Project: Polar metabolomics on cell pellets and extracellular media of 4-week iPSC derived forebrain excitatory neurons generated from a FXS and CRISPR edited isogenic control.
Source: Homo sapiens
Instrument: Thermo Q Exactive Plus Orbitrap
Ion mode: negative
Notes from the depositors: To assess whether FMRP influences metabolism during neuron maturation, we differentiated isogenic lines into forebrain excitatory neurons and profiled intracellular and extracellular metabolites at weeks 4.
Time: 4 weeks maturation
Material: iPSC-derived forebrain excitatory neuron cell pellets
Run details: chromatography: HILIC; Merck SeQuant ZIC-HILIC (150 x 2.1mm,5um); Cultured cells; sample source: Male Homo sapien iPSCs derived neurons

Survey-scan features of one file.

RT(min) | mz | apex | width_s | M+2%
11.84 | 238.870 | 2.4e5 | 51 | -
11.84 | 521.984 | 1.4e5 | 23 | -
11.87 | 134.046 | 2.7e5 | 6 | -
11.87 | 237.871 | 2.3e5 | 53 | -
11.87 | 162.893 | 6.9e4 | 44 | -
11.89 | 133.013 | 4.1e5 | 14 | -
11.89 | 208.934 | 1.1e5 | 46 | -
11.92 | 318.849 | 5.3e4 | 19 | -
11.94 | 145.051 | 5.2e5 | 6 | -
11.94 | 132.056 | 4.8e5 | 12 | -
11.94 | 91.029 | 4.8e5 | 6 | -
11.94 | 148.051 | 3.1e5 | 7 | -
11.94 | 136.051 | 3.1e5 | 7 | -
11.94 | 122.035 | 3.1e5 | 7 | -
11.94 | 92.024 | 2.9e5 | 7 | -
11.94 | 131.035 | 2.8e5 | 4 | -
11.94 | 118.040 | 2.5e5 | 7 | -
11.94 | 120.056 | 2.5e5 | 7 | -
11.94 | 121.051 | 2.4e5 | 6 | -
11.94 | 134.035 | 2.3e5 | 12 | -
11.94 | 157.051 | 2.0e5 | 6 | -
11.94 | 133.051 | 2.0e5 | 7 | -
11.94 | 150.066 | 1.9e5 | 7 | -
11.94 | 130.040 | 1.8e5 | 7 | -
11.94 | 107.024 | 1.8e5 | 7 | -
11.94 | 159.067 | 1.7e5 | 7 | -
11.94 | 175.062 | 1.7e5 | 6 | -
11.94 | 108.019 | 1.6e5 | 4 | -
11.94 | 93.008 | 1.4e5 | 4 | -
11.94 | 162.066 | 1.3e5 | 7 | -
11.94 | 162.959 | 1.3e5 | 68 | -
11.94 | 189.077 | 1.2e5 | 7 | -
11.94 | 186.078 | 1.2e5 | 7 | -
11.94 | 177.077 | 1.2e5 | 4 | -
11.94 | 149.046 | 1.2e5 | 7 | -
11.94 | 202.073 | 1.1e5 | 7 | -
11.94 | 187.062 | 1.0e5 | 7 | -
11.94 | 144.056 | 9.8e4 | 6 | -
11.94 | 152.046 | 9.7e4 | 6 | -
11.94 | 116.024 | 9.1e4 | 6 | -
11.94 | 133.040 | 8.9e4 | 6 | -
11.94 | 173.046 | 8.4e4 | 6 | -
11.94 | 119.024 | 8.1e4 | 6 | -
11.94 | 138.066 | 8.0e4 | 12 | -
11.94 | 146.071 | 7.8e4 | 6 | -
11.94 | 114.018 | 7.7e4 | 13 | -
11.94 | 201.077 | 7.4e4 | 6 | -
11.94 | 198.078 | 7.2e4 | 6 | -
11.94 | 146.035 | 6.9e4 | 4 | -
11.94 | 184.062 | 6.8e4 | 6 | -
11.94 | 123.019 | 6.5e4 | 6 | -
11.94 | 96.055 | 6.3e4 | 6 | -
11.94 | 158.046 | 5.8e4 | 4 | -
11.94 | 134.071 | 5.8e4 | 10 | -
11.94 | 228.932 | 5.6e4 | 44 | -
11.94 | 210.078 | 5.3e4 | 6 | -
11.94 | 188.057 | 5.3e4 | 6 | -
11.97 | 176.941 | 1.1e5 | 84 | -
11.97 | 224.916 | 8.9e4 | 80 | -
11.97 | 232.925 | 1.0e5 | 50 | -
11.99 | 74.992 | 1.6e5 | 77 | -
11.99 | 313.931 | 5.3e4 | 45 | -
12.04 | 173.957 | 8.5e4 | 59 | -
12.06 | 121.028 | 3.6e5 | 22 | -
12.06 | 114.018 | 7.4e4 | 19 | -
12.09 | 154.946 | 2.7e5 | 29 | -
12.11 | 265.148 | 1.1e5 | 77 | -
12.11 | 176.082 | 8.3e4 | 24 | -
12.11 | 174.954 | 6.9e4 | 33 | -
12.11 | 235.953 | 6.9e4 | 58 | -
12.11 | 170.942 | 6.7e4 | 13 | -
12.11 | 140.071 | 6.7e4 | 154 | -
12.13 | 87.007 | 2.8e5 | 33 | -
12.13 | 139.006 | 5.5e4 | 74 | -
12.14 | 239.140 | 1.1e5 | 296 | -
12.16 | 75.007 | 3.4e5 | 7 | -
12.16 | 118.050 | 2.1e5 | 135 | -
12.18 | 96.976 | 2.2e5 | 36 | -
12.18 | 195.050 | 7.4e4 | 35 | -
12.21 | 74.023 | 3.3e5 | 26 | -
12.25 | 323.146 | 1.8e5 | 14 | -
12.25 | 456.127 | 7.7e4 | 17 | -
12.25 | 485.199 | 5.3e4 | 13 | -
12.28 | 106.040 | 3.3e5 | 6 | -
12.28 | 165.018 | 1.7e5 | 35 | -
12.28 | 131.034 | 1.6e5 | 56 | -
12.30 | 121.028 | 3.9e5 | 19 | -
12.30 | 209.009 | 2.9e5 | 27 | -
12.38 | 386.009 | 5.8e4 | 26 | -
12.40 | 74.023 | 3.6e5 | 9 | -
12.40 | 75.007 | 3.6e5 | 26 | -
12.40 | 302.066 | 8.0e4 | 13 | -
12.40 | 461.990 | 5.2e4 | 20 | -
12.40 | 446.943 | 9.6e4 | 17 | -
12.42 | 115.075 | 4.8e5 | 46 | -
12.42 | 302.070 | 1.0e5 | 14 | -
12.42 | 380.030 | 1.0e5 | 14 | -
12.43 | 419.988 | 2.5e5 | 11 | 4
12.43 | 447.942 | 1.9e5 | 16 | 42
12.43 | 445.942 | 1.4e5 | 17 | -
12.43 | 502.014 | 7.9e4 | 13 | -
12.45 | 106.040 | 4.8e5 | 6 | -
12.45 | 172.061 | 2.2e5 | 14 | -
12.45 | 91.029 | 1.5e5 | 12 | -
12.45 | 441.944 | 1.1e5 | 16 | 68
12.45 | 80.016 | 7.9e4 | 14 | -
12.45 | 328.048 | 7.4e4 | 10 | -
12.45 | 483.987 | 5.9e4 | 22 | -
12.45 | 663.116 | 4.8e5 | 10 | 6
12.45 | 641.133 | 1.1e5 | 9 | -
12.47 | 159.527 | 3.8e5 | 13 | -
12.47 | 284.041 | 3.5e5 | 14 | -
12.47 | 196.061 | 2.6e5 | 16 | -
12.47 | 320.047 | 2.2e5 | 13 | -
12.47 | 440.022 | 1.9e5 | 19 | -
12.47 | 364.027 | 1.8e5 | 20 | -
12.47 | 685.098 | 1.6e5 | 11 | -
12.47 | 444.943 | 1.5e5 | 17 | -
12.47 | 128.526 | 9.6e4 | 10 | -
12.47 | 358.019 | 8.8e4 | 16 | -
12.47 | 320.026 | 5.7e4 | 10 | -
12.47 | 319.876 | 5.4e4 | 4 | -
12.47 | 362.019 | 5.3e4 | 12 | -
12.47 | 424.037 | 1.7e5 | 15 | -
12.47 | 440.009 | 5.2e4 | 16 | -
12.49 | 320.043 | 2.2e5 | 13 | -
12.49 | 111.027 | 8.2e4 | 16 | -
12.49 | 364.014 | 5.4e4 | 9 | -
12.52 | 107.035 | 4.2e5 | 6 | -
12.52 | 143.107 | 3.2e5 | 20 | -
12.52 | 98.023 | 3.1e5 | 10 | -
12.52 | 132.056 | 2.3e5 | 6 | -
12.52 | 91.029 | 2.1e5 | 4 | -
12.52 | 122.035 | 1.4e5 | 6 | -
12.52 | 462.005 | 1.4e5 | 20 | -
12.52 | 148.051 | 1.1e5 | 10 | -
12.52 | 136.051 | 1.1e5 | 7 | -
12.52 | 134.035 | 9.9e4 | 10 | -
12.52 | 92.024 | 9.5e4 | 4 | -
12.52 | 121.051 | 9.1e4 | 9 | -
12.52 | 175.062 | 8.0e4 | 4 | -
12.52 | 150.066 | 7.3e4 | 6 | -
12.52 | 147.067 | 7.3e4 | 6 | -
12.52 | 162.066 | 6.4e4 | 6 | -
12.52 | 114.018 | 5.7e4 | 9 | -
12.52 | 189.077 | 5.4e4 | 9 | -
12.52 | 138.066 | 5.2e4 | 6 | -
12.54 | 135.970 | 6.7e4 | 222 | -
12.57 | 185.090 | 8.1e4 | 20 | -
12.57 | 203.088 | 7.3e4 | 19 | -
12.57 | 152.001 | 5.3e4 | 42 | -
12.59 | 121.028 | 3.6e5 | 17 | -
12.59 | 143.107 | 3.1e5 | 6 | -
12.59 | 96.976 | 2.0e5 | 25 | -
12.59 | 151.117 | 1.4e5 | 20 | -
12.59 | 265.057 | 1.2e5 | 17 | -
12.61 | 154.946 | 4.0e5 | 6 | -
12.61 | 170.996 | 2.1e5 | 67 | -
12.61 | 132.029 | 1.4e5 | 41 | -
12.61 | 237.871 | 1.1e5 | 62 | -
12.61 | 139.006 | 5.5e4 | 42 | -
12.61 | 192.911 | 5.4e4 | 23 | -
12.62 | 237.124 | 4.2e5 | 187 | -
12.64 | 319.064 | 1.9e5 | 9 | -
12.64 | 240.871 | 1.6e5 | 233 | -
12.64 | 234.872 | 9.8e4 | 115 | -
12.64 | 313.186 | 1.4e5 | 12 | -
12.66 | 78.958 | 5.1e5 | 41 | -
12.66 | 221.154 | 1.2e5 | 244 | -
12.66 | 236.105 | 6.8e4 | 182 | -
12.76 | 74.992 | 1.6e5 | 15 | -
12.76 | 195.905 | 1.4e5 | 26 | -
12.76 | 208.934 | 9.5e4 | 26 | -
12.76 | 313.931 | 5.6e4 | 22 | -
12.78 | 74.023 | 3.6e5 | 16 | -
12.78 | 143.107 | 3.3e5 | 10 | -
12.78 | 131.081 | 1.4e5 | 6 | -
12.78 | 91.029 | 9.6e4 | 6 | -
12.78 | 105.935 | 8.2e4 | 74 | -
12.78 | 145.061 | 6.3e4 | 176 | -
12.81 | 117.928 | 9.6e4 | 25 | -
12.81 | 235.953 | 7.1e4 | 25 | -
12.83 | 232.925 | 2.1e5 | 155 | -
12.83 | 272.884 | 1.3e5 | 24 | -
12.83 | 239.871 | 6.9e4 | 53 | -
12.86 | 91.029 | 9.4e4 | 4 | -
12.88 | 238.870 | 1.3e5 | 66 | -
12.90 | 121.028 | 3.3e5 | 6 | -
12.90 | 80.964 | 2.8e5 | 7 | -
12.90 | 155.946 | 6.0e4 | 134 | -
12.93 | 75.007 | 3.1e5 | 10 | -
12.95 | 76.969 | 4.9e5 | 22 | -
12.95 | 106.040 | 4.2e5 | 4 | -
12.95 | 271.082 | 6.6e4 | 17 | -
12.98 | 114.018 | 7.6e4 | 9 | -
13.00 | 118.050 | 3.3e5 | 54 | -
13.00 | 174.107 | 2.6e5 | 23 | -
13.00 | 131.035 | 2.6e5 | 4 | -
13.01 | 369.198 | 1.5e5 | 14 | -
13.03 | 179.124 | 3.8e5 | 22 | -
